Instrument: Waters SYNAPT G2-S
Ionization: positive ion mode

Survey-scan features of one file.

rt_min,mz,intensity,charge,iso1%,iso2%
17.55,688.182,7.2e2,1,45,-
17.55,876.244,6.6e2,-,-,-
17.55,393.042,5.0e2,-,-,-
17.55,714.045,3.6e2,-,-,-
17.56,950.253,7.0e2,-,-,-
17.56,1173.323,4.1e2,-,-,-
17.56,605.050,6.8e2,-,-,-
17.56,349.107,3.9e2,-,-,-
17.57,442.050,7.6e2,-,-,-
17.57,609.047,5.4e2,-,-,-
17.57,539.153,3.9e2,-,-,-
17.58,537.155,8.2e2,-,-,-
17.58,1174.319,4.0e2,-,-,-
17.58,763.194,4.5e2,-,-,-
17.59,688.187,8.5e2,-,-,-
17.59,389.048,3.7e2,-,-,-
17.59,242.279,4.7e2,-,-,-
17.60,835.227,8.2e2,-,-,-
17.60,713.050,7.6e2,-,-,-
17.60,161.041,5.9e2,-,-,-
17.60,876.250,5.1e2,-,-,-
17.60,609.037,4.0e2,-,-,-
17.61,983.251,8.2e2,-,-,-
17.61,908.250,7.5e2,-,-,-
17.61,346.176,3.8e2,-,-,-
17.61,1098.310,4.1e2,-,-,-
17.67,1132.297,4.7e2,-,-,-
17.68,1099.298,5.4e2,-,-,-
17.68,1192.056,4.3e2,-,-,-
17.68,263.100,3.6e2,-,-,-
17.69,688.181,7.2e2,-,-,-
17.69,877.249,3.6e2,1,66,-
17.69,1023.262,6.7e2,-,-,-
17.69,799.229,7.6e2,-,-,-
17.69,281.044,5.6e2,-,-,-
17.69,1057.255,5.5e2,-,-,-
17.69,1025.275,4.6e2,-,-,-
17.69,554.043,4.2e2,-,-,-
17.71,92.998,4.9e2,-,-,-
17.71,603.053,4.9e2,-,-,-
17.71,340.040,4.2e2,-,-,-
17.72,355.062,5.9e2,-,-,-
17.73,495.051,6.2e2,-,-,-
17.73,715.047,5.5e2,-,-,-
17.73,660.047,5.4e2,-,-,-
17.73,487.495,4.7e2,-,-,-
17.73,837.223,4.2e2,-,-,-
17.73,607.043,4.0e2,-,-,-
17.73,395.039,3.7e2,-,-,-
17.74,614.168,4.0e2,-,-,-
17.74,336.045,3.8e2,-,-,-
17.74,1190.068,3.6e2,-,-,-
17.74,711.051,5.6e2,-,-,-
17.75,459.464,7.2e2,-,-,-
17.75,1173.319,5.6e2,-,-,-
17.75,713.053,6.1e2,-,-,-
17.75,182.187,4.0e2,-,-,-
17.75,688.186,7.1e2,-,-,-
17.75,393.042,6.4e2,-,-,-
17.75,119.014,4.5e2,-,-,-
17.76,712.050,4.8e2,-,-,-
17.76,614.162,4.6e2,-,-,-
17.76,191.069,6.8e2,-,-,-
17.76,836.216,5.9e2,-,-,-
17.77,876.245,8.2e2,-,-,-
17.77,800.229,6.5e2,-,-,-
17.78,1192.063,4.9e2,-,-,-
17.78,801.234,4.1e2,-,-,-
17.80,341.011,3.7e2,-,-,-
17.80,550.616,7.1e2,-,-,-
17.80,983.268,5.9e2,-,-,-
17.81,609.042,5.1e2,-,-,-
17.81,877.248,4.4e2,1,47,-
17.81,606.047,4.2e2,-,-,-
17.81,603.053,5.0e2,-,-,-
17.81,1196.055,4.8e2,-,-,-
17.81,1132.295,7.2e2,-,-,-
17.84,263.101,4.1e2,-,-,-
17.84,129.034,4.2e2,-,-,-
17.84,710.192,4.0e2,-,-,-
17.89,951.260,6.1e2,1,47,-
17.89,1194.069,5.3e2,-,-,-
17.90,607.049,6.9e2,-,-,-
17.90,605.049,6.4e2,-,-,-
17.90,658.050,5.6e2,-,-,-
17.90,985.252,3.8e2,-,-,-
17.91,1196.061,5.6e2,-,-,-
17.91,950.275,5.1e2,-,-,-
17.91,1173.325,4.0e2,-,-,-
17.91,1025.278,5.5e2,1,52,-
17.91,837.217,4.1e2,-,-,-
17.91,715.039,3.9e2,1,53,-
17.91,1169.331,3.7e2,-,-,-
17.92,487.496,5.5e2,-,-,-
17.92,1024.263,4.3e2,-,-,-
17.92,800.233,4.0e2,-,-,-
17.92,951.274,4.3e2,-,-,-
17.93,605.049,7.4e2,-,-,-
17.93,337.091,4.3e2,-,-,-
17.93,717.044,4.1e2,-,-,-
